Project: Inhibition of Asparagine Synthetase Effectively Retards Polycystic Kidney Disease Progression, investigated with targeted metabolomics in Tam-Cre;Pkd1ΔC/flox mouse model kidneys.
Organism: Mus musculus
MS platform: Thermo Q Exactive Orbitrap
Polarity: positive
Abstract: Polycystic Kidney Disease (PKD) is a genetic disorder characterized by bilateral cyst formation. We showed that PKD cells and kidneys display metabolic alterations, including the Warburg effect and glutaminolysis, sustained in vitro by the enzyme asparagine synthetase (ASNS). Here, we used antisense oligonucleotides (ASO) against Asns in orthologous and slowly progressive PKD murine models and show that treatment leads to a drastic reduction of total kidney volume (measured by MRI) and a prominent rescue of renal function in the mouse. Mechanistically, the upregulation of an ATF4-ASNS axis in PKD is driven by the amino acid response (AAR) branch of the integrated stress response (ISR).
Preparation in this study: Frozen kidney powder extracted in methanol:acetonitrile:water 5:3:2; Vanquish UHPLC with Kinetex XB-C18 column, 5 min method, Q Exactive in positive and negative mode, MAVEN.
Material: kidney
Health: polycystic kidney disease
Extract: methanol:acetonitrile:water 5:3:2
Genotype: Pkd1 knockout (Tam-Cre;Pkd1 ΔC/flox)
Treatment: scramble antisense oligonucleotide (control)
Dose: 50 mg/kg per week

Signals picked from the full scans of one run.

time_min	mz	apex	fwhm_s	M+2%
1.76	196.060	1.2e5	1	-
1.76	662.620	7.2e4	1	-
1.76	112.520	7.0e4	4	-
1.77	149.956	8.6e5	22	-
1.77	199.988	7.9e5	44	-
1.77	275.110	6.0e5	1	-
1.77	253.128	2.7e5	1	-
1.77	294.861	2.2e5	2	-
1.77	364.116	2.1e5	1	-
1.77	270.155	1.6e5	1	-
1.77	159.092	1.6e5	1	-
1.77	281.113	1.4e5	1	-
1.77	90.008	1.0e5	3	-
1.77	345.152	8.4e4	1	-
1.77	306.168	1.3e6	1	-
1.77	231.170	6.6e5	1	-
1.77	234.079	1.5e5	2	-
1.77	237.123	1.2e5	1	-
1.77	217.155	1.1e5	1	-
1.77	504.107	9.4e4	1	-
1.77	300.700	9.4e4	1	-
1.77	282.910	9.3e4	39	-
1.77	203.091	8.8e4	1	-
1.77	270.910	6.6e4	5	-
1.78	303.884	6.9e5	39	-
1.78	328.233	6.0e5	1	-
1.78	348.070	4.8e5	3	-
1.78	206.048	4.1e5	1	-
1.78	174.149	3.6e5	1	-
1.78	275.889	3.5e5	44	-
1.78	321.131	2.6e5	1	-
1.78	269.175	2.0e5	1	-
1.78	279.047	8.3e4	1	-
1.78	229.118	7.2e4	1	-
1.78	206.045	1.7e6	1	-
1.78	295.129	1.4e6	1	-
1.78	190.107	9.2e5	1	-
1.78	319.136	7.1e5	1	-
1.78	314.181	5.5e5	1	-
1.78	297.154	3.0e5	1	-
1.78	358.197	2.8e5	1	-
1.78	175.126	2.3e5	1	-
1.78	457.112	1.8e5	1	-
1.78	180.102	1.3e5	1	-
1.78	253.116	1.1e5	1	-
1.78	389.178	1.0e5	1	-
1.78	143.107	7.1e4	4	-
1.78	218.084	6.6e4	1	-
1.79	439.101	4.6e5	2	-
1.79	172.097	4.0e5	1	-
1.79	157.084	4.0e5	2	-
1.79	223.105	3.9e5	1	-
1.79	99.081	3.7e5	1	-
1.79	265.155	3.5e5	1	-
1.79	372.259	3.3e5	1	-
1.79	365.157	3.3e5	1	-
1.79	212.089	3.2e5	1	-
1.79	420.041	2.9e5	3	-
1.79	244.154	1.7e5	1	-
1.79	786.165	1.4e5	3	-
1.79	104.071	1.1e5	2	-
1.79	360.202	9.8e4	1	-
1.79	262.165	7.3e4	1	-
1.79	246.170	1.4e6	1	-
1.79	358.207	7.1e5	1	-
1.79	363.163	5.3e5	1	-
1.79	262.111	3.0e5	1	-
1.79	360.213	3.0e5	1	-
1.79	135.102	2.8e5	2	-
1.79	263.139	2.0e5	2	-
1.79	341.181	2.0e5	1	-
1.79	204.087	1.8e5	1	-
1.79	857.470	1.6e5	1	-
1.79	714.643	1.6e5	1	-
1.79	779.610	1.5e5	2	-
1.79	284.111	1.3e5	1	-
1.79	195.076	1.1e5	1	-
1.79	428.249	9.2e4	1	-
1.79	220.100	8.7e4	2	-
1.79	329.150	7.5e4	1	-
1.79	371.228	1.4e6	1	-
1.79	245.186	1.2e6	1	-
1.79	334.140	7.5e5	1	-
1.79	402.233	5.9e5	1	-
1.79	144.084	4.8e5	1	-
1.79	407.189	3.0e5	1	-
1.79	377.146	2.9e5	1	-
1.79	714.559	2.2e5	1	-
1.79	409.183	1.8e5	1	-
1.79	714.726	1.5e5	1	-
1.79	779.428	1.4e5	1	-
1.79	186.058	1.2e5	3	-
1.79	779.701	1.2e5	1	-
1.79	630.861	1.1e5	2	-
1.79	779.975	1.1e5	1	-
1.79	779.792	1.0e5	1	-
1.79	462.190	8.7e4	1	-
1.79	308.091	8.1e4	5	-
1.79	230.102	7.4e4	2	-
1.80	437.236	1.3e6	1	-
1.80	415.254	1.1e6	1	-
1.80	190.050	7.1e5	1	-
1.80	428.189	3.6e5	1	-
1.80	99.014	3.1e5	7	-
1.80	170.469	2.4e5	9	-
1.80	779.518	1.4e5	2	-
1.80	250.111	8.8e4	1	-
1.80	516.301	8.7e4	1	-
1.80	190.090	1.5e6	1	-
1.80	459.280	9.6e5	1	-
1.80	279.170	9.3e5	1	-
1.80	481.262	9.3e5	1	-
1.80	233.095	9.0e5	1	-
1.80	160.133	6.2e5	1	-
1.80	208.060	5.1e5	1	-
1.80	446.260	4.4e5	1	-
1.80	130.159	4.1e5	1	-
1.80	302.196	2.7e5	1	-
1.80	224.092	2.2e5	1	-
1.80	451.215	1.9e5	1	-
1.80	188.092	1.8e5	2	-
1.80	162.055	1.5e5	2	-
1.80	90.008	1.2e5	4	-
1.80	211.132	8.2e4	2	-
1.80	170.081	7.5e4	2	-
1.81	525.288	9.2e5	1	-
1.81	503.306	7.3e5	1	-
1.81	497.134	4.3e5	1	-
1.81	102.034	3.9e5	13	-
1.81	187.123	3.7e5	1	-
1.81	490.286	3.4e5	1	-
1.81	127.112	3.4e5	1	-
1.81	343.136	2.8e5	1	-
1.81	238.144	2.8e5	1	-
1.81	240.159	2.8e5	1	-
1.81	158.081	2.7e5	2	-
1.81	374.228	2.4e5	1	-
1.81	158.096	2.3e5	2	-
1.81	181.061	2.1e5	1	-
1.81	237.160	1.9e5	1	-
1.81	309.144	1.7e5	1	-
1.81	258.170	1.1e5	1	-
1.81	122.027	1.1e5	2	-
1.81	318.181	1.0e5	1	-
1.81	289.162	8.0e4	1	-
1.81	234.133	6.7e4	1	-
1.81	257.099	6.6e4	2	-
1.81	114.091	1.5e6	2	-
1.81	160.097	1.0e6	2	-
1.81	569.314	8.0e5	1	-
1.81	276.126	7.4e5	1	-
1.81	547.333	7.0e5	1	-
1.81	613.341	6.8e5	1	-
1.81	591.359	6.1e5	1	-
1.81	326.709	5.4e5	1	-
1.81	276.114	4.4e5	1	-
1.81	329.187	3.5e5	1	-
1.81	180.138	3.1e5	2	-
1.81	263.103	3.0e5	1	-
1.81	335.223	2.6e5	1	-
1.81	222.076	2.5e5	1	-
1.81	534.312	2.5e5	1	-
1.81	296.183	2.2e5	1	-
1.81	218.139	2.1e5	1	-
1.81	254.102	2.0e5	1	-
1.81	270.170	2.0e5	1	-
1.81	124.087	1.0e5	2	-
1.81	494.812	8.2e4	2	-
1.82	652.412	1.4e6	1	-
1.82	316.212	1.3e6	1	-
1.82	340.209	1.1e6	1	-
1.82	357.236	1.0e6	1	-
1.82	348.722	1.0e6	1	-
1.82	318.196	8.1e5	1	-
1.82	359.713	8.0e5	1	-
1.82	696.438	7.3e5	1	-
1.82	337.700	5.2e5	1	-
1.82	304.212	5.1e5	1	-
1.82	351.200	4.1e5	1	-
1.82	657.367	3.7e5	1	-
1.82	373.213	3.3e5	1	-
1.82	147.044	2.7e5	1	-
1.82	275.106	2.2e5	2	-
1.82	258.116	1.7e5	1	-
1.82	243.134	1.6e5	1	-
1.82	247.142	1.3e5	1	-
1.82	225.160	1.7e6	2	-
1.82	379.249	1.3e6	1	-
1.82	401.262	1.2e6	1	-
1.82	362.222	1.1e6	1	-
1.82	392.749	1.1e6	1	-
1.82	370.735	9.5e5	1	-
1.82	384.235	9.2e5	1	-
1.82	381.726	9.1e5	1	-
1.82	414.762	9.1e5	1	-
1.82	403.739	8.3e5	1	-
1.82	740.464	3.7e5	1	-
1.82	417.239	2.9e5	1	-
1.82	395.226	2.8e5	1	-
1.82	784.490	1.8e5	1	-
1.82	231.123	1.3e5	1	-
1.82	189.149	9.7e4	2	-
1.82	330.163	8.3e4	68	-
1.82	157.989	8.1e4	6	-
1.82	200.128	7.5e4	2	-
1.83	423.275	1.2e6	1	-
1.83	445.288	1.1e6	1	-
1.83	467.301	1.0e6	1	-
1.83	436.775	8.3e5	1	-
1.83	220.137	8.1e5	1	-
1.83	406.248	7.5e5	1	-
1.83	428.261	7.1e5	1	-
1.83	425.753	6.6e5	1	-
1.83	469.779	6.2e5	1	-
1.83	458.788	6.0e5	1	-
1.83	480.801	5.8e5	1	-
1.83	450.275	5.7e5	1	-
1.83	215.125	5.6e5	1	-
1.83	447.766	5.6e5	1	-
1.83	259.202	2.9e5	1	-
1.83	203.110	2.7e5	1	-
1.83	177.055	2.6e5	1	-
1.83	252.087	2.3e5	1	-
1.83	171.138	2.2e5	2	-
1.83	878.751	2.1e5	2	-
1.83	439.253	2.1e5	1	-
1.83	878.851	2.0e5	2	-
1.83	269.009	1.9e5	1	-
1.83	434.195	1.7e5	1	-
1.83	193.143	1.5e5	1	-
1.83	271.115	1.3e5	1	-
1.83	112.520	1.2e5	6	-
1.83	778.411	1.0e5	2	-
1.83	799.048	1.0e5	3	-
1.83	430.265	8.2e4	2	-
1.83	332.243	8.1e4	1	-
1.83	489.314	8.7e5	1	-
1.83	511.327	8.6e5	1	-
1.83	555.354	8.0e5	1	-
1.83	533.341	7.8e5	1	-
1.83	272.132	7.2e5	1	-
1.83	472.288	5.8e5	1	-
1.83	494.301	5.2e5	1	-
1.83	535.818	5.1e5	1	-
1.83	502.814	4.8e5	1	-
1.83	491.792	4.7e5	1	-
1.83	516.314	4.6e5	1	-
1.83	524.827	4.5e5	1	-
1.83	579.845	4.2e5	1	-
1.83	513.805	4.1e5	1	-
1.83	557.831	4.0e5	1	-
1.83	170.118	3.9e5	2	-
1.83	538.327	3.7e5	1	-
1.83	341.973	2.9e5	1	-
1.83	149.023	2.3e5	1	-
1.83	94.045	2.3e5	60	-
1.83	878.651	2.3e5	2	-
1.83	210.110	2.2e5	1	-
1.83	188.128	2.1e5	1	-
1.83	304.154	2.0e5	1	-
1.83	878.551	1.8e5	2	-
1.83	183.102	1.7e5	3	-
1.83	264.054	1.5e5	1	-
1.83	798.774	1.3e5	2	-
1.83	822.686	1.3e5	3	-
1.83	822.435	1.2e5	4	-
1.83	290.991	1.1e5	1	-
1.83	165.091	9.4e4	2	-
1.83	940.985	8.0e4	1	-
1.84	180.065	6.7e5	1	-
1.84	577.367	6.1e5	1	-
1.84	599.380	6.1e5	1	-
1.84	621.393	5.9e5	1	-
1.84	643.406	5.1e5	1	-
1.84	590.867	4.4e5	1	-
1.84	560.340	4.1e5	1	-
1.84	363.238	4.1e5	1	-
1.84	568.854	3.9e5	1	-
1.84	234.116	3.8e5	1	-
1.84	612.880	3.3e5	1	-
1.84	604.367	2.8e5	1	-
1.84	582.354	2.8e5	1	-
1.84	626.380	2.6e5	1	-
1.84	623.871	2.5e5	1	-
1.84	449.108	2.4e5	1	-
1.84	438.273	2.4e5	1	-
1.84	798.957	2.3e5	2	-
1.84	452.948	2.3e5	1	-
1.84	799.139	2.2e5	1	-
1.84	458.958	1.8e5	1	-
1.84	656.907	1.7e5	1	-
1.84	319.139	1.6e5	1	-
1.84	635.396	1.6e5	1	-
1.84	169.086	1.3e5	6	-
1.84	878.952	1.2e5	3	-
1.84	297.144	1.1e5	2	-
1.84	162.076	7.5e4	3	-
1.84	153.091	7.3e4	6	-
1.84	182.985	1.2e6	18	-
1.84	176.038	9.8e5	1	-
1.84	218.211	6.4e5	1	-
1.84	113.096	6.4e5	1	-
1.84	171.099	6.3e5	2	-
1.84	174.022	6.0e5	2	-
1.84	491.299	5.2e5	1	-
1.84	520.650	5.0e5	1	-
1.84	461.948	4.8e5	1	-
1.84	213.142	4.8e5	2	-
1.84	523.001	4.7e5	1	-
1.84	385.220	4.7e5	2	-
1.84	374.254	4.5e5	1	-
1.84	537.677	4.4e5	1	-
1.84	493.650	4.2e5	1	-
1.84	505.974	4.1e5	1	-
1.84	535.325	4.1e5	1	-
1.84	524.653	4.0e5	1	-
1.84	508.325	4.0e5	1	-
1.84	480.626	4.0e5	1	-
1.84	476.624	3.8e5	1	-
1.84	539.329	3.7e5	1	-
1.84	550.001	3.6e5	1	-
1.84	496.975	3.6e5	1	-
1.84	224.041	3.5e5	1	-
1.84	478.975	3.3e5	1	-
1.84	511.650	3.3e5	1	-
1.84	509.977	3.3e5	1	-
1.84	495.302	3.2e5	1	-
1.84	447.273	3.2e5	1	-
1.84	482.299	3.1e5	1	-
1.84	467.624	2.9e5	1	-
1.84	451.276	2.9e5	1	-
1.84	371.131	2.9e5	1	-
1.84	502.650	2.8e5	1	-
1.84	464.634	2.7e5	1	-
1.84	709.446	2.5e5	1	-
1.84	487.975	2.4e5	1	-
1.84	465.951	2.4e5	1	-
1.84	532.335	2.2e5	1	-
1.84	473.300	2.2e5	1	-
1.84	274.201	2.0e5	1	-
1.84	134.027	2.0e5	1	-
1.84	648.393	2.0e5	1	-
1.84	799.230	1.9e5	2	-
1.84	169.122	1.6e5	8	-
1.84	939.782	1.5e5	2	-
1.84	778.554	1.5e5	2	-
1.84	167.107	1.4e5	5	-
1.84	123.117	1.3e5	2	-
1.84	224.128	1.0e5	3	-
1.84	692.419	1.0e5	1	-
1.84	185.081	9.5e4	5	-
1.84	778.267	8.5e4	2	-
1.84	151.112	8.3e4	4	-
1.84	304.175	7.3e4	2	-
1.84	273.097	7.2e4	81	-
1.84	188.074	1.2e6	1	-
1.84	226.144	5.3e5	2	-
1.84	192.066	4.9e5	1	-
1.84	552.352	3.6e5	1	-
1.84	567.027	3.4e5	1	-
1.84	583.355	3.4e5	1	-
1.84	554.004	3.4e5	1	-
1.84	448.211	3.1e5	1	-
1.84	568.679	2.9e5	1	-
1.84	526.325	2.8e5	1	-
1.84	564.676	2.7e5	1	-
1.84	570.351	2.7e5	1	-
1.84	581.703	2.6e5	1	-
1.84	546.677	2.5e5	1	-
1.84	541.001	2.5e5	1	-
1.84	598.364	2.5e5	1	-
1.84	579.352	2.4e5	1	-
1.84	555.676	2.2e5	1	-
1.84	596.379	2.2e5	1	-
1.84	627.715	2.2e5	1	-
1.84	561.352	2.1e5	1	-
1.84	611.054	2.0e5	1	-
1.84	436.160	1.9e5	1	-
1.84	365.193	1.9e5	1	-
1.84	879.051	1.8e5	2	-
1.84	623.712	1.7e5	1	-
1.84	608.703	1.7e5	1	-
1.84	798.865	1.7e5	3	-
1.84	613.040	1.6e5	1	-
1.84	290.160	1.5e5	2	-
1.84	822.559	1.4e5	2	-
1.84	208.133	1.3e5	1	-
1.84	939.637	1.3e5	3	-
1.84	822.309	1.2e5	2	-
1.84	295.115	1.2e5	1	-
1.84	939.924	1.0e5	2	-
1.84	891.557	9.6e4	3	-
1.84	940.068	9.3e4	4	-
1.84	260.149	8.9e4	6	-
1.84	181.122	7.6e4	2	-
1.85	172.097	1.3e6	2	-
1.85	285.131	2.7e5	1	-
1.85	208.678	2.5e5	1	-
1.85	362.254	2.2e5	2	-
1.85	244.096	2.0e5	1	-
